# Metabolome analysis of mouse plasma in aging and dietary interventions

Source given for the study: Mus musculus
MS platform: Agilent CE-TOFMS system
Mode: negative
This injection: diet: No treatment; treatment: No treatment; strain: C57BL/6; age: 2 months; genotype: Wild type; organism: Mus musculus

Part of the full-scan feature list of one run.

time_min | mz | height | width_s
9.70 | 118.655 | 1.7e3 | 5
9.74 | 61.487 | 1.7e3 | 4
9.75 | 60.186 | 6.7e3 | 19
9.75 | 92.282 | 3.4e3 | 6
9.75 | 123.991 | 1.8e3 | 8
9.75 | 118.960 | 1.7e3 | 13
9.75 | 118.808 | 1.6e3 | 9
9.76 | 144.992 | 3.1e3 | 53
9.76 | 294.983 | 2.3e3 | 37
9.77 | 59.893 | 8.0e3 | 3
9.77 | 94.992 | 2.2e3 | 6
9.78 | 60.168 | 6.6e3 | 8
9.79 | 118.188 | 2.0e3 | 9
9.81 | 60.122 | 8.4e3 | 7
9.81 | 119.843 | 8.0e3 | 11
9.81 | 59.942 | 7.4e3 | 6
9.81 | 58.670 | 3.7e3 | 5
9.81 | 120.947 | 2.5e3 | 7
9.82 | 118.365 | 2.0e3 | 6
9.82 | 118.428 | 1.9e3 | 6
9.84 | 106.019 | 2.1e3 | 17
9.85 | 60.208 | 6.4e3 | 11
9.85 | 94.989 | 2.6e3 | 9
9.86 | 119.812 | 8.8e3 | 7
9.86 | 60.267 | 5.7e3 | 9
9.86 | 120.564 | 3.5e3 | 5
9.86 | 123.991 | 2.1e3 | 11
9.87 | 120.347 | 4.6e3 | 5
9.88 | 119.932 | 7.4e3 | 3
9.89 | 124.037 | 2.0e3 | 6
9.91 | 119.532 | 1.6e4 | 4
9.91 | 60.919 | 2.5e3 | 4
9.91 | 121.409 | 1.8e3 | 7
9.92 | 58.939 | 4.6e3 | 11
9.92 | 120.615 | 3.3e3 | 4
9.93 | 60.276 | 5.5e3 | 4
9.93 | 61.091 | 3.2e3 | 27
9.94 | 61.274 | 2.1e3 | 15
9.94 | 137.049 | 1.7e3 | 5
9.95 | 103.006 | 9.3e3 | 4
9.95 | 137.045 | 2.0e3 | 14
9.96 | 120.175 | 7.3e3 | 14
9.96 | 62.029 | 2.4e3 | 8
9.96 | 118.226 | 2.0e3 | 7
9.97 | 92.382 | 2.8e3 | 7
9.97 | 92.634 | 1.5e3 | 5
9.97 | 65.996 | 1.5e3 | 15
10.02 | 121.434 | 1.9e3 | 5
10.02 | 73.030 | 1.5e3 | 86
10.03 | 294.977 | 2.2e3 | 9
10.03 | 61.355 | 2.0e3 | 7
10.03 | 106.019 | 1.7e3 | 4
10.03 | 121.575 | 1.7e3 | 5
10.04 | 61.114 | 2.8e3 | 8
10.04 | 61.137 | 2.4e3 | 5
10.04 | 150.045 | 1.8e3 | 86
10.04 | 61.657 | 1.6e3 | 7
10.06 | 118.928 | 1.7e3 | 7
10.07 | 60.276 | 5.6e3 | 6
10.07 | 60.647 | 3.3e3 | 5
10.07 | 67.969 | 1.6e3 | 41
10.08 | 120.838 | 2.6e3 | 9
10.08 | 61.438 | 1.8e3 | 3
10.09 | 60.375 | 4.8e3 | 3
10.09 | 121.139 | 2.6e3 | 4
10.09 | 61.374 | 1.8e3 | 12
10.09 | 61.684 | 1.5e3 | 4
10.11 | 60.502 | 4.1e3 | 4
10.11 | 60.728 | 3.3e3 | 6
10.11 | 120.736 | 3.0e3 | 5
10.11 | 61.483 | 1.7e3 | 12
10.12 | 91.005 | 5.2e3 | 177
10.13 | 191.021 | 1.5e4 | 3
10.13 | 137.045 | 2.0e3 | 23
10.14 | 106.022 | 1.9e3 | 80
10.15 | 94.991 | 2.2e3 | 29
10.15 | 61.762 | 1.5e3 | 9
10.16 | 92.265 | 3.7e3 | 5
10.17 | 155.001 | 1.8e3 | 30
10.18 | 119.990 | 6.6e3 | 9
10.18 | 58.884 | 4.2e3 | 9
10.18 | 121.242 | 2.3e3 | 5
10.21 | 59.942 | 7.5e3 | 5
10.21 | 92.371 | 2.8e3 | 7
10.21 | 118.314 | 1.8e3 | 6
10.22 | 59.960 | 7.0e3 | 5
10.22 | 61.110 | 2.7e3 | 8
10.23 | 60.168 | 6.6e3 | 5
10.23 | 60.186 | 6.6e3 | 11
10.23 | 120.353 | 4.8e3 | 5
10.23 | 58.742 | 4.2e3 | 5
10.23 | 92.522 | 1.9e3 | 8
10.23 | 118.282 | 1.8e3 | 4
10.23 | 118.706 | 1.6e3 | 9
10.24 | 120.512 | 3.8e3 | 6
10.26 | 122.048 | 2.7e3 | 5
10.26 | 121.498 | 1.6e3 | 4
10.27 | 60.330 | 5.1e3 | 10
10.27 | 121.575 | 1.6e3 | 5
10.27 | 96.972 | 1.6e3 | 5
10.28 | 60.131 | 8.2e3 | 3
10.28 | 120.206 | 7.0e3 | 5
10.28 | 92.477 | 2.1e3 | 6
10.28 | 92.550 | 1.8e3 | 6
10.28 | 118.960 | 1.6e3 | 10
10.28 | 61.739 | 1.6e3 | 10
10.29 | 210.011 | 9.9e3 | 5
10.29 | 165.016 | 4.4e3 | 5
10.29 | 92.215 | 4.3e3 | 34
10.29 | 104.001 | 2.7e3 | 5
10.29 | 682.022 | 2.1e3 | 75
10.31 | 92.164 | 5.2e3 | 9
10.32 | 61.501 | 1.7e3 | 6
10.33 | 60.090 | 9.9e3 | 7
10.33 | 119.785 | 9.0e3 | 7
10.33 | 59.861 | 8.9e3 | 6
10.33 | 294.983 | 2.3e3 | 21
10.34 | 120.557 | 4.0e3 | 4
10.35 | 120.175 | 7.3e3 | 11
10.35 | 60.158 | 6.9e3 | 7
10.35 | 60.186 | 6.5e3 | 17
10.35 | 121.536 | 1.7e3 | 6
10.35 | 92.594 | 1.7e3 | 5
10.36 | 60.801 | 2.8e3 | 5
10.36 | 122.043 | 2.6e3 | 5
10.36 | 144.997 | 2.6e3 | 7
10.36 | 118.067 | 1.9e3 | 7
10.36 | 150.050 | 1.5e3 | 11
10.37 | 192.021 | 1.2e4 | 4
10.37 | 99.009 | 8.8e3 | 4
10.37 | 219.008 | 4.8e3 | 4
10.37 | 92.237 | 4.1e3 | 5
10.37 | 113.026 | 2.7e3 | 3
10.37 | 121.357 | 2.0e3 | 8
10.38 | 77.026 | 1.5e3 | 7
10.40 | 115.002 | 1.0e4 | 3
10.40 | 60.168 | 6.6e3 | 5
10.40 | 61.657 | 1.5e3 | 7
10.42 | 119.614 | 1.5e4 | 10
10.42 | 61.091 | 3.1e3 | 13
10.42 | 120.921 | 2.6e3 | 5
10.45 | 103.006 | 2.3e3 | 136
10.45 | 121.318 | 2.0e3 | 5
10.46 | 59.632 | 1.5e4 | 6
10.46 | 144.992 | 3.1e3 | 16
10.47 | 92.143 | 1.1e4 | 6
10.47 | 121.427 | 1.8e3 | 9
10.48 | 62.025 | 2.3e3 | 5
10.50 | 59.984 | 1.5e4 | 15
10.50 | 123.992 | 2.1e3 | 8
10.50 | 118.960 | 1.8e3 | 7
10.51 | 121.588 | 1.5e3 | 6
10.52 | 120.871 | 2.6e3 | 6
10.52 | 118.263 | 1.9e3 | 5
10.53 | 60.114 | 8.1e3 | 5
10.53 | 124.037 | 2.1e3 | 13
10.54 | 59.654 | 1.4e4 | 7
10.54 | 59.915 | 7.7e3 | 6
10.54 | 92.215 | 4.4e3 | 9
10.55 | 60.090 | 1.0e4 | 10
10.55 | 60.122 | 8.2e3 | 6
10.55 | 89.998 | 4.8e3 | 216
10.55 | 58.943 | 4.7e3 | 7
10.55 | 152.060 | 1.9e3 | 829
10.55 | 155.001 | 1.7e3 | 24
10.57 | 59.609 | 1.5e4 | 7
10.57 | 59.981 | 1.5e4 | 5
10.60 | 120.525 | 3.7e3 | 5
10.60 | 60.669 | 3.2e3 | 6
10.60 | 121.306 | 2.0e3 | 7
10.60 | 180.089 | 1.5e3 | 303
10.61 | 119.531 | 1.6e4 | 7
10.61 | 294.977 | 2.2e3 | 6
10.61 | 137.045 | 1.7e3 | 15
10.62 | 120.551 | 3.7e3 | 4
10.63 | 61.360 | 2.0e3 | 3
10.64 | 120.372 | 4.3e3 | 5
10.64 | 58.866 | 4.3e3 | 5
10.64 | 92.264 | 3.8e3 | 9
10.65 | 92.220 | 4.2e3 | 7
10.65 | 61.091 | 3.1e3 | 9
10.66 | 61.538 | 1.7e3 | 5
10.66 | 146.017 | 1.5e3 | 3
10.67 | 59.627 | 1.5e4 | 5
10.67 | 59.984 | 1.4e4 | 7
10.68 | 92.215 | 4.4e3 | 9
10.68 | 124.041 | 1.7e3 | 5
10.71 | 61.337 | 2.0e3 | 6
10.72 | 60.186 | 6.8e3 | 11
10.72 | 119.990 | 6.3e3 | 6
10.72 | 58.804 | 4.2e3 | 6
10.72 | 121.466 | 1.7e3 | 9
10.72 | 181.012 | 1.6e3 | 3
10.73 | 121.588 | 1.6e3 | 6
10.74 | 59.609 | 1.6e4 | 7
10.74 | 120.270 | 5.3e3 | 5
10.74 | 106.019 | 1.7e3 | 6
10.75 | 119.518 | 1.7e4 | 9
10.75 | 119.843 | 7.8e3 | 5
10.75 | 73.029 | 2.3e3 | 11
